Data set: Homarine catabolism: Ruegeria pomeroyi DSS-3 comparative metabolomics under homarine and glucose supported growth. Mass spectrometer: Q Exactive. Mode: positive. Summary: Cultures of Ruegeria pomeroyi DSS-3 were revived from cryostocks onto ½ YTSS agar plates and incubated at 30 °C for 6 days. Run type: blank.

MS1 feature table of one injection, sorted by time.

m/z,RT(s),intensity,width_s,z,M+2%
112.1124,110,2.8e4,15,-,-
351.2169,110,2.7e4,7,-,-
168.1383,110,2.3e4,18,-,-
219.0569,111,1.7e5,7,-,-
108.0811,111,1.2e5,18,-,-
165.1122,111,9.8e4,8,-,-
354.1760,111,8.9e4,27,-,-
158.0965,111,8.6e4,13,-,-
158.1176,111,5.7e4,17,-,-
182.1388,111,5.7e4,8,-,-
105.0450,111,5.4e4,7,-,-
117.0548,111,5.4e4,10,-,-
194.1469,111,4.6e4,8,-,-
314.2173,111,4.0e4,10,-,-
359.1320,111,3.4e4,8,-,-
194.1541,111,2.9e4,9,-,-
144.9275,111,2.6e4,23,-,-
142.0975,112,1.3e5,10,-,-
252.1164,112,8.9e4,9,-,-
327.2013,112,4.6e4,8,-,-
134.0903,112,3.9e4,14,-,-
66.0346,112,3.4e4,247,-,-
358.9799,112,3.0e4,19,-,-
430.2280,112,2.9e4,8,-,-
362.2534,113,4.8e4,11,-,-
156.0808,113,2.4e4,9,-,-
160.1332,114,1.2e5,12,-,-
128.1071,114,4.9e4,25,-,-
310.0888,115,9.9e4,10,-,-
268.1393,115,3.8e4,9,-,-
268.1907,115,3.5e4,11,-,-
308.1340,115,2.8e4,6,-,-
192.0340,115,2.3e4,5,-,-
315.1049,115,1.9e4,4,-,-
283.1752,116,1.3e5,9,-,-
152.1070,116,4.6e4,31,-,-
205.1072,116,2.3e4,7,-,-
163.1230,116,2.0e4,11,-,-
144.0808,117,7.6e4,13,-,-
233.1019,117,6.7e4,8,-,-
197.1223,117,6.6e4,10,-,-
380.1551,117,5.9e4,9,-,-
168.1019,117,5.5e4,9,-,-
196.1543,117,4.4e4,7,-,-
329.1207,117,3.9e4,9,-,-
141.0469,117,2.6e4,16,-,-
89.1079,117,2.3e4,7,-,-
195.0813,117,2.3e4,11,-,-
98.0605,117,2.0e4,13,-,-
248.2220,118,9.7e4,19,-,-
326.2173,118,8.7e4,19,-,-
179.1279,118,8.7e4,7,-,-
289.1279,118,6.3e4,9,-,-
273.0945,118,5.5e4,9,-,-
209.1384,118,5.0e4,9,-,-
147.0996,118,2.9e4,8,-,-
259.1177,118,2.0e4,7,-,-
129.1024,118,2.0e4,5,-,-
151.1118,118,1.9e4,6,-,-
102.0554,118,1.7e4,6,-,-
226.8696,118,1.6e4,7,-,-
199.0967,118,1.4e4,7,-,-
192.1595,119,1.6e5,10,-,-
143.1067,119,9.3e4,10,-,-
193.1275,119,6.7e4,9,-,-
356.1915,119,6.2e4,9,-,-
130.0653,119,4.9e4,12,-,-
148.1059,119,4.8e4,10,-,-
220.1543,119,2.4e4,8,-,-
182.1904,119,2.4e4,14,-,-
214.1802,119,1.8e4,12,-,-
127.0755,119,1.6e4,8,-,-
236.1128,120,5.1e4,9,-,-
126.0915,120,3.5e4,15,-,-
344.1916,120,3.0e4,8,-,-
149.0961,120,1.9e4,10,-,-
134.0635,121,1.4e5,9,-,-
185.1174,121,6.0e4,12,-,-
225.1099,121,3.4e4,12,-,-
248.1857,121,2.9e4,13,-,-
151.0915,122,1.1e5,9,-,-
174.1489,122,4.0e4,18,-,-
306.1811,122,2.7e4,20,-,-
150.0853,122,2.1e4,10,-,-
304.1755,122,1.8e4,6,-,-
404.2486,122,1.7e4,10,-,-
198.1489,123,8.2e4,38,-,-
111.0444,123,4.8e4,8,-,-
187.0866,123,2.6e4,8,-,-
338.1445,123,2.5e4,8,-,-
396.1866,123,2.1e4,11,-,-
218.2117,123,1.7e4,8,-,-
116.1073,123,7.5e4,11,-,-
191.0914,123,5.1e4,7,-,-
296.1412,123,4.5e4,16,-,-
226.1285,123,3.5e4,7,-,-
117.1025,123,3.4e4,10,-,-
216.1596,123,3.1e4,10,-,-
84.0814,123,2.8e4,26,-,-
185.1284,123,2.3e4,14,-,-
400.8872,123,2.2e4,10,-,-
226.2165,123,1.8e4,10,-,-
269.0999,123,1.8e4,10,-,-
290.1597,124,5.2e4,10,-,-
199.0402,124,3.7e4,6,-,-
229.1911,124,3.7e4,15,-,-
247.2098,124,3.1e4,12,-,-
164.1364,124,2.1e4,13,-,-
262.1437,124,2.0e4,16,-,-
135.1016,125,6.5e4,6,-,-
152.1283,125,6.2e4,7,-,-
240.0866,125,4.5e4,11,-,-
251.9811,125,4.2e4,28,-,-
157.0835,125,4.1e4,4,-,-
164.0837,125,3.8e4,9,-,-
164.1071,125,2.5e4,18,-,-
117.0913,125,2.4e4,8,-,-
206.0270,125,2.2e4,6,-,-
387.1260,125,2.1e4,7,-,-
115.1232,125,1.6e4,8,-,-
107.9672,125,1.5e4,12,-,-
343.2954,126,6.7e4,30,-,-
165.1122,126,4.5e4,8,-,-
273.1891,126,4.2e4,22,-,-
396.3948,126,2.8e4,89,-,-
292.1752,126,2.5e4,14,-,-
340.2678,126,2.1e4,15,-,-
762.4114,126,1.9e4,7,-,-
297.1467,126,1.8e4,11,-,-
240.1805,127,1.2e5,6,-,-
155.1179,127,9.2e4,8,-,-
96.0813,127,5.7e4,8,-,-
182.1388,127,5.0e4,5,-,-
335.1336,127,4.4e4,5,-,-
238.1648,127,4.0e4,10,-,-
148.0609,127,2.8e4,8,-,-
265.1280,127,2.1e4,4,-,-
360.2228,127,1.9e4,8,-,-
65.0267,127,1.7e4,12,-,-
371.3266,127,1.6e4,10,-,-
266.1387,128,9.3e4,8,-,-
174.1125,128,6.5e4,8,-,-
176.1281,128,4.3e4,8,-,-
244.2272,128,2.3e4,22,-,-
275.1752,128,2.0e4,28,-,-
268.1542,128,1.9e4,9,-,-
375.1261,128,1.8e4,5,-,-
78.9563,128,1.6e4,10,-,-
209.1223,129,1.6e5,8,1,-
382.1707,129,5.2e4,9,-,-
184.0969,129,3.3e4,11,-,-
398.2019,129,2.6e4,4,-,-
189.1385,129,2.2e4,8,-,-
222.1126,129,1.9e4,10,-,-
367.3318,129,1.8e4,4,-,-
817.4256,129,1.8e4,7,-,-
312.1652,130,1.3e5,6,-,-
300.1651,130,1.2e5,7,-,-
267.1074,130,1.2e5,6,-,-
283.1386,130,6.9e4,6,-,-
181.1273,130,5.7e4,8,-,-
133.0761,130,5.2e4,8,-,-
232.1543,130,5.1e4,9,-,-
209.0783,130,2.6e4,4,-,-
280.1654,130,2.5e4,8,-,-
222.1489,130,2.4e4,20,-,-
210.0583,130,2.0e4,59,-,-
289.0892,131,8.4e4,6,-,-
256.1656,131,4.8e4,17,-,-
148.0249,131,4.6e4,7,-,-
227.1752,131,3.9e4,10,-,-
169.0859,131,3.8e4,11,-,-
136.1003,131,3.7e4,9,-,-
109.0764,131,3.7e4,15,-,-
187.0965,131,3.3e4,6,-,-
358.2067,131,3.1e4,6,-,-
342.2021,131,2.7e4,12,-,-
493.3272,131,2.5e4,21,-,-
151.0754,131,2.2e4,6,-,-
311.2327,131,2.0e4,18,-,-
193.1586,131,1.7e4,15,-,-
213.1172,132,1.2e5,6,-,-
181.0259,132,5.8e4,6,-,-
281.1232,132,4.7e4,6,-,-
221.0168,132,4.0e4,5,-,-
129.1024,132,4.0e4,9,-,-
277.0949,132,3.8e4,13,-,-
271.0404,132,3.4e4,7,-,-
316.2846,132,2.5e4,23,-,-
165.1387,132,2.5e4,30,-,-
167.0815,132,2.5e4,8,-,-
230.1387,132,2.2e4,8,-,-
213.0733,133,1.6e5,5,-,-
126.0550,133,1.6e5,6,1,-
298.1494,133,1.3e5,5,-,-
296.0438,133,7.4e4,5,-,-
124.0759,133,6.8e4,13,-,-
191.0915,133,5.8e4,4,-,-
286.1494,133,3.8e4,7,-,-
202.1438,133,3.5e4,30,-,-
319.2316,133,3.2e4,6,-,-
274.1285,133,2.3e4,5,-,-
258.2791,133,2.1e4,20,-,-
139.0754,133,2.1e4,13,-,-
225.1232,133,1.8e4,13,-,-
99.0445,134,1.5e5,5,-,-
152.0706,134,1.2e5,5,-,-
292.1389,134,1.1e5,4,-,-
155.1066,134,9.9e4,5,-,-
280.1752,134,9.0e4,5,-,-
196.1543,134,8.9e4,4,-,-
252.1442,134,8.3e4,4,-,-
166.0863,134,7.5e4,7,-,-
328.1630,134,7.4e4,7,-,-
268.1391,134,7.1e4,4,-,-
173.0811,134,6.7e4,5,-,-
174.0550,134,6.6e4,6,-,-
87.0922,134,6.3e4,5,-,-
145.0971,134,6.1e4,5,-,-
316.1970,134,6.0e4,6,-,-
257.0994,134,5.8e4,5,-,-
279.1339,134,5.8e4,6,-,-
299.1628,134,5.5e4,7,-,-
90.0554,134,5.2e4,4,-,-
235.1176,134,5.1e4,4,-,-
229.0707,134,5.0e4,4,-,-
313.1769,134,5.0e4,9,-,-
228.1230,134,5.0e4,6,-,-
115.0868,134,4.9e4,7,-,-
134.0902,134,4.8e4,6,-,-
250.1285,134,4.6e4,5,-,-
107.0706,134,4.5e4,6,-,-
155.0702,134,4.4e4,5,-,-
198.1124,134,4.2e4,6,-,-
172.0968,134,4.1e4,17,-,-
200.1281,134,4.0e4,13,-,-
137.0710,134,3.2e4,10,-,-
139.0866,134,3.2e4,9,-,-
214.1437,134,3.0e4,4,-,-
278.1235,134,3.0e4,6,-,-
315.1579,134,3.0e4,12,-,-
112.0760,134,2.9e4,45,-,-
142.0863,134,2.9e4,37,-,-
218.1023,134,2.7e4,5,-,-
244.1180,134,2.6e4,10,-,-
201.0756,134,2.6e4,4,-,-
278.1597,134,2.5e4,6,-,-
95.0496,134,2.4e4,9,-,-
358.2354,134,2.2e4,4,-,-
120.0810,134,2.2e4,10,-,-
141.0910,134,2.2e4,9,-,-
114.0553,134,2.2e4,30,-,-
240.1704,134,2.1e4,11,-,-
294.1546,134,2.1e4,24,-,-
298.1860,134,2.0e4,9,-,-
127.0754,134,2.0e4,6,-,-
123.1170,134,1.7e4,16,-,-
423.1826,134,1.7e4,39,-,-
315.1903,135,1.7e5,5,-,-
97.0765,135,1.6e5,5,-,-
138.0549,135,1.5e5,4,-,-
124.0870,135,1.4e5,8,-,-
140.0818,135,1.3e5,4,-,-
192.0957,135,1.3e5,6,-,-
450.2485,135,1.3e5,5,-,-
88.0399,135,1.2e5,5,-,-
110.0716,135,1.1e5,9,-,-
142.1226,135,1.1e5,6,-,-
359.2426,135,1.1e5,5,-,-
188.1281,135,1.0e5,5,-,-
122.0715,135,1.0e5,4,-,-
137.0822,135,8.9e4,9,-,-
342.1757,135,8.4e4,5,-,-
150.0761,135,7.6e4,4,-,-
218.1386,135,7.1e4,5,-,-
156.1019,135,6.6e4,30,-,-
127.0867,135,6.4e4,11,-,-
154.0974,135,6.3e4,7,-,-
204.1231,135,6.1e4,8,-,-
216.1230,135,5.9e4,6,-,-
186.1125,135,5.5e4,8,-,-
360.2475,135,5.4e4,5,-,-
193.1022,135,5.2e4,5,-,-
149.0823,135,4.9e4,7,-,-
128.0820,135,4.8e4,5,-,-
152.0818,135,4.8e4,13,-,-
205.1071,135,4.8e4,4,-,-
156.0769,135,4.6e4,7,-,-
219.1227,135,4.4e4,4,-,-
144.1020,135,3.9e4,9,-,-
82.0657,135,3.9e4,12,-,-
253.0675,135,3.8e4,4,-,-
167.0928,135,3.8e4,7,-,-
143.0816,135,3.8e4,6,-,-
170.0924,135,3.7e4,9,-,-
169.1084,135,3.7e4,10,-,-
153.0771,135,3.4e4,12,-,-
280.1386,135,3.1e4,5,-,-
188.0920,135,3.0e4,6,-,-
203.0914,135,2.9e4,9,-,-
158.0812,135,2.7e4,15,-,-
220.1185,135,2.7e4,6,-,-
142.0611,135,2.5e4,8,-,-
211.1076,135,2.5e4,11,-,-
241.1050,135,2.4e4,10,-,-
84.0450,135,2.4e4,21,-,-
157.0972,135,2.1e4,26,-,-
234.1336,135,2.1e4,6,-,-
166.0499,135,2.1e4,38,-,-
162.1119,135,2.0e4,6,-,-
247.1655,135,1.9e4,27,-,-
213.1231,135,1.9e4,14,-,-
121.0762,135,1.8e4,17,-,-
147.0553,135,1.7e4,9,-,-
226.8632,135,1.5e4,7,-,-
223.1176,136,5.4e4,5,-,-
154.0863,136,4.6e4,11,-,-
206.1388,136,4.4e4,7,-,-
160.0969,136,2.6e4,40,-,-
226.2106,136,2.3e4,16,-,-
210.1117,136,2.0e4,8,-,-
189.1233,136,1.7e4,19,-,-
330.2638,137,2.4e4,26,-,-
202.2166,137,1.7e4,7,-,-
131.1181,137,1.4e4,10,-,-
106.0866,138,1.1e5,236,-,-
139.0179,138,5.2e4,16,-,-
315.3005,138,4.7e4,35,-,-
155.0339,138,3.3e4,6,-,-
128.0707,138,2.3e4,52,-,-
95.0245,139,1.5e5,32,-,-
225.2073,139,1.2e5,68,-,-
128.9536,139,1.0e5,36,-,-
127.0728,139,6.4e4,76,-,-
144.9275,139,3.3e4,29,-,-
180.0445,139,1.7e4,25,-,-
212.0327,139,1.6e4,36,-,-
164.0669,140,3.2e4,55,-,-
123.0405,140,2.8e4,15,-,-
60.0674,140,1.6e4,36,-,-
102.0554,140,1.4e4,73,-,-
230.2478,141,6.6e4,91,-,-
257.0631,141,2.0e4,10,-,-
279.0451,141,2.0e4,10,-,-
319.0547,141,1.5e4,16,-,-
193.0948,142,3.7e4,38,-,-
147.0805,142,3.1e4,32,-,-
148.0605,142,2.3e4,10,-,-
191.1108,143,4.6e4,42,-,-
361.1968,143,1.7e4,43,-,-
149.0598,143,1.6e4,21,-,-
62.0608,143,1.5e5,74,-,-
67.0298,143,1.8e4,12,-,-
69.0454,144,3.5e4,49,-,-
367.0940,144,1.7e4,37,-,-
106.0655,144,1.5e4,29,-,-
108.0571,145,1.7e4,13,-,-
405.1994,145,1.4e4,16,-,-
200.1280,145,1.4e4,6,-,-
91.0507,146,1.0e5,154,-,-
62.9825,146,4.2e4,47,-,-
209.1021,146,3.9e4,11,-,-
226.1285,146,2.0e4,11,-,-
186.1853,146,1.6e4,69,-,-
112.0621,147,4.3e4,18,-,-
139.0502,147,4.2e4,19,-,-
101.0602,147,1.5e4,42,-,-
210.1336,147,1.5e4,24,-,-
334.3104,148,1.7e4,128,-,-
140.9591,148,1.5e4,43,-,-
213.0938,148,1.4e4,11,-,-
100.1125,149,1.5e5,74,-,-
97.9918,149,1.8e4,35,-,-
94.0456,149,1.6e4,26,-,-
538.1638,149,1.5e4,34,-,-
251.9811,150,3.6e4,67,-,-
253.9789,150,1.6e4,27,-,-
120.0558,150,1.6e4,19,-,-
355.3681,150,1.6e4,32,-,-
380.3369,152,1.6e4,26,-,-
96.0449,153,1.3e5,16,-,-
89.0715,153,6.8e4,18,-,-
139.0503,153,4.3e4,22,-,-
170.9699,153,2.5e4,25,-,-
276.1077,153,2.0e4,18,-,-
132.0558,153,1.7e4,37,-,-
72.0451,154,1.9e4,31,-,-
278.9031,155,2.5e4,40,-,-
78.9563,155,1.9e4,48,-,-
162.1110,155,1.6e4,30,-,-
100.1125,156,1.6e5,24,-,-
162.0087,156,1.5e4,39,-,-
145.9856,157,2.2e4,59,-,-
86.0970,157,1.7e4,42,-,-
315.1581,157,1.7e4,9,-,-
226.0532,158,2.1e4,31,-,-
278.2027,158,1.7e4,60,-,-
137.0823,159,2.7e4,7,-,-
136.0869,159,2.2e4,18,-,-
171.1856,160,1.5e4,69,-,-
